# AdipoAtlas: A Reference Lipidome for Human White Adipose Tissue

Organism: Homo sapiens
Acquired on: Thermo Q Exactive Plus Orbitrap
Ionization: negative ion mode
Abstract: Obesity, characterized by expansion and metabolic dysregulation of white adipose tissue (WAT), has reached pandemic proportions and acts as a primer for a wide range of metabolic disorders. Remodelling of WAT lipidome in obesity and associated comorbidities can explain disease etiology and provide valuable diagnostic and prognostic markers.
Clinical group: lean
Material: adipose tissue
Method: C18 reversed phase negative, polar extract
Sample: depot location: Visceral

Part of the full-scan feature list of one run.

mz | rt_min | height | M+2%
690.694 | 0.56 | 1.0e5 | -
109.029 | 0.56 | 7.1e4 | -
186.003 | 0.56 | 6.7e4 | -
162.983 | 0.56 | 5.9e4 | -
315.825 | 0.56 | 4.2e4 | -
184.007 | 0.57 | 1.3e6 | -
476.776 | 0.57 | 7.6e5 | 14
466.816 | 0.57 | 3.8e5 | -
297.827 | 0.57 | 2.1e5 | -
618.764 | 0.57 | 1.9e5 | -
538.746 | 0.57 | 1.3e5 | -
325.833 | 0.57 | 1.3e5 | -
221.025 | 0.57 | 8.7e4 | -
396.838 | 0.57 | 6.4e4 | -
224.039 | 0.57 | 5.8e4 | -
450.838 | 0.57 | 5.7e4 | -
210.884 | 0.57 | 5.6e4 | -
254.827 | 0.57 | 5.5e4 | -
752.664 | 0.57 | 5.4e4 | -
621.710 | 0.57 | 4.1e4 | -
318.798 | 0.58 | 1.8e5 | -
376.851 | 0.58 | 1.4e5 | -
153.900 | 0.58 | 1.1e5 | -
521.774 | 0.58 | 9.3e4 | -
342.815 | 0.58 | 6.9e4 | -
134.865 | 0.59 | 1.3e6 | -
404.846 | 0.59 | 3.1e5 | -
229.073 | 0.59 | 7.5e4 | -
117.056 | 0.59 | 5.4e4 | -
464.821 | 0.59 | 5.0e4 | -
141.056 | 0.59 | 4.2e4 | -
472.833 | 0.60 | 5.2e5 | -
316.801 | 0.60 | 2.7e5 | -
197.890 | 0.60 | 1.7e5 | -
101.024 | 0.60 | 1.2e5 | -
544.763 | 0.60 | 1.0e5 | -
606.734 | 0.60 | 9.4e4 | -
185.011 | 0.60 | 9.0e4 | -
466.747 | 0.60 | 8.5e4 | -
199.887 | 0.60 | 7.4e4 | -
176.962 | 0.60 | 5.6e4 | -
456.788 | 0.60 | 5.2e4 | -
406.846 | 0.60 | 5.1e4 | -
612.678 | 0.60 | 4.9e4 | -
394.817 | 0.60 | 4.6e4 | -
402.851 | 0.60 | 4.4e4 | -
169.087 | 0.60 | 4.1e4 | -
560.758 | 0.60 | 4.1e4 | -
634.738 | 0.60 | 3.9e4 | -
488.808 | 0.60 | 6.0e4 | -
330.662 | 0.60 | 5.9e4 | -
608.735 | 0.60 | 4.6e4 | -
616.768 | 0.60 | 4.3e4 | -
648.683 | 0.60 | 4.1e4 | -
320.886 | 0.62 | 6.5e5 | -
534.804 | 0.62 | 2.5e5 | -
470.838 | 0.62 | 6.7e4 | -
112.999 | 0.62 | 5.8e4 | -
473.836 | 0.62 | 5.1e4 | -
122.025 | 0.62 | 5.0e4 | -
492.820 | 0.62 | 4.1e4 | -
234.761 | 0.63 | 4.9e5 | -
172.007 | 0.63 | 1.8e5 | -
236.759 | 0.63 | 1.7e5 | -
318.891 | 0.63 | 5.0e4 | -
620.764 | 0.63 | 4.4e4 | -
288.806 | 0.63 | 4.1e4 | -
278.902 | 0.64 | 8.5e4 | -
304.909 | 0.66 | 2.0e5 | -
602.792 | 0.66 | 9.1e4 | -
198.803 | 0.66 | 6.3e4 | -
294.880 | 0.66 | 4.9e4 | -
686.751 | 0.66 | 4.9e4 | -
258.916 | 0.66 | 4.1e5 | -
346.890 | 0.66 | 5.2e4 | -
540.821 | 0.67 | 1.3e5 | -
474.833 | 0.67 | 5.5e4 | -
318.895 | 0.67 | 4.1e4 | -
375.843 | 0.68 | 8.1e4 | -
524.775 | 0.68 | 6.4e4 | -
198.803 | 0.70 | 4.5e4 | -
332.660 | 0.72 | 6.1e4 | -
608.809 | 0.72 | 4.6e4 | -
232.764 | 0.73 | 8.3e5 | -
456.861 | 0.73 | 1.5e5 | -
462.805 | 0.73 | 1.0e5 | -
443.831 | 0.73 | 8.6e4 | -
378.845 | 0.73 | 4.7e4 | -
275.906 | 0.73 | 4.0e4 | -
388.874 | 0.74 | 2.3e5 | -
227.894 | 0.75 | 1.2e5 | -
198.803 | 0.76 | 5.4e4 | -
160.976 | 0.76 | 4.8e4 | -
332.860 | 0.76 | 4.6e4 | -
670.779 | 0.76 | 4.4e4 | -
410.865 | 0.76 | 3.9e4 | -
310.858 | 0.77 | 1.1e5 | -
288.936 | 0.77 | 5.3e4 | -
197.902 | 0.78 | 1.8e5 | -
192.929 | 0.78 | 1.2e5 | -
239.949 | 0.78 | 6.6e4 | -
222.985 | 0.78 | 4.2e4 | -
225.897 | 0.79 | 3.3e5 | -
199.899 | 0.79 | 5.7e4 | -
372.901 | 0.79 | 4.2e4 | -
524.849 | 0.80 | 6.4e4 | -
191.946 | 0.80 | 4.2e4 | -
304.914 | 0.82 | 1.1e5 | -
159.979 | 0.82 | 4.0e4 | -
164.927 | 0.83 | 1.0e5 | -
189.858 | 0.83 | 8.0e4 | -
176.962 | 0.83 | 6.2e4 | -
198.803 | 0.83 | 4.0e4 | -
148.939 | 0.83 | 3.9e4 | -
187.861 | 0.84 | 1.1e5 | -
322.887 | 0.84 | 4.4e4 | -
226.966 | 0.85 | 8.5e4 | -
340.836 | 0.85 | 6.2e4 | -
256.955 | 0.85 | 4.9e5 | -
228.960 | 0.85 | 1.8e5 | -
239.903 | 0.85 | 1.6e5 | -
210.950 | 0.85 | 8.8e4 | -
240.911 | 0.85 | 6.6e4 | -
288.927 | 0.85 | 5.7e4 | -
285.909 | 0.85 | 5.6e4 | -
272.883 | 0.85 | 5.3e4 | -
242.943 | 0.86 | 3.1e5 | -
172.958 | 0.86 | 2.4e5 | -
229.874 | 0.86 | 1.3e5 | -
232.925 | 0.86 | 8.5e4 | -
275.880 | 0.86 | 4.3e4 | -
231.871 | 0.86 | 4.0e4 | -
326.903 | 0.87 | 4.4e5 | -
310.931 | 0.87 | 1.7e5 | -
219.845 | 0.87 | 6.5e4 | -
392.896 | 0.87 | 4.7e4 | -
254.917 | 0.87 | 4.7e4 | -
592.836 | 0.87 | 4.5e4 | -
218.963 | 0.87 | 4.1e4 | -
394.891 | 0.88 | 6.9e5 | -
215.868 | 0.88 | 3.4e5 | -
384.862 | 0.88 | 3.2e5 | -
217.865 | 0.88 | 2.0e5 | -
316.874 | 0.88 | 1.9e5 | -
378.918 | 0.88 | 1.8e5 | -
514.893 | 0.88 | 1.2e5 | -
127.870 | 0.88 | 1.1e5 | -
446.906 | 0.88 | 9.9e4 | -
452.849 | 0.88 | 9.4e4 | -
386.858 | 0.88 | 9.2e4 | -
588.824 | 0.88 | 7.5e4 | -
582.881 | 0.88 | 6.8e4 | -
666.841 | 0.88 | 6.3e4 | -
374.833 | 0.88 | 5.7e4 | -
520.837 | 0.88 | 5.7e4 | -
368.890 | 0.88 | 5.1e4 | -
318.871 | 0.88 | 4.3e4 | -
376.830 | 0.88 | 4.2e4 | -
160.842 | 0.89 | 1.0e6 | 97
170.871 | 0.89 | 6.0e5 | 65
138.860 | 0.89 | 1.9e5 | -
207.837 | 0.89 | 1.6e5 | -
125.873 | 0.89 | 1.6e5 | -
205.840 | 0.89 | 1.5e5 | -
158.847 | 0.89 | 7.1e4 | -
174.865 | 0.89 | 6.9e4 | -
209.834 | 0.89 | 5.1e4 | -
187.874 | 0.89 | 4.9e4 | -
312.884 | 0.89 | 4.0e4 | -
126.881 | 0.90 | 5.8e5 | -
128.878 | 0.91 | 3.6e5 | -
164.836 | 0.91 | 3.1e5 | -
167.871 | 0.91 | 8.6e4 | -
130.875 | 0.91 | 6.4e4 | -
124.886 | 0.91 | 4.8e4 | -
114.990 | 0.92 | 2.2e5 | -
169.868 | 0.92 | 5.7e4 | -
182.810 | 0.92 | 7.6e4 | -
176.817 | 0.93 | 6.0e5 | -
743.823 | 0.93 | 5.2e4 | -
807.795 | 0.93 | 4.5e4 | -
1046.749 | 0.93 | 4.1e4 | -
178.815 | 0.94 | 8.1e5 | -
140.968 | 0.94 | 8.2e4 | -
133.910 | 0.94 | 5.6e4 | -
136.863 | 0.95 | 1.1e6 | -
136.862 | 0.95 | 3.3e5 | -
180.812 | 0.95 | 1.7e5 | -
163.897 | 0.95 | 1.4e5 | -
908.777 | 0.95 | 1.1e5 | -
222.868 | 0.95 | 1.0e5 | -
832.758 | 0.95 | 8.9e4 | -
383.178 | 0.95 | 6.2e4 | -
630.793 | 0.95 | 6.1e4 | -
166.018 | 0.95 | 5.9e4 | -
197.990 | 0.95 | 5.9e4 | -
1034.723 | 0.95 | 5.6e4 | -
1122.767 | 0.95 | 5.3e4 | -
777.816 | 0.95 | 5.1e4 | -
316.958 | 0.95 | 4.9e4 | -
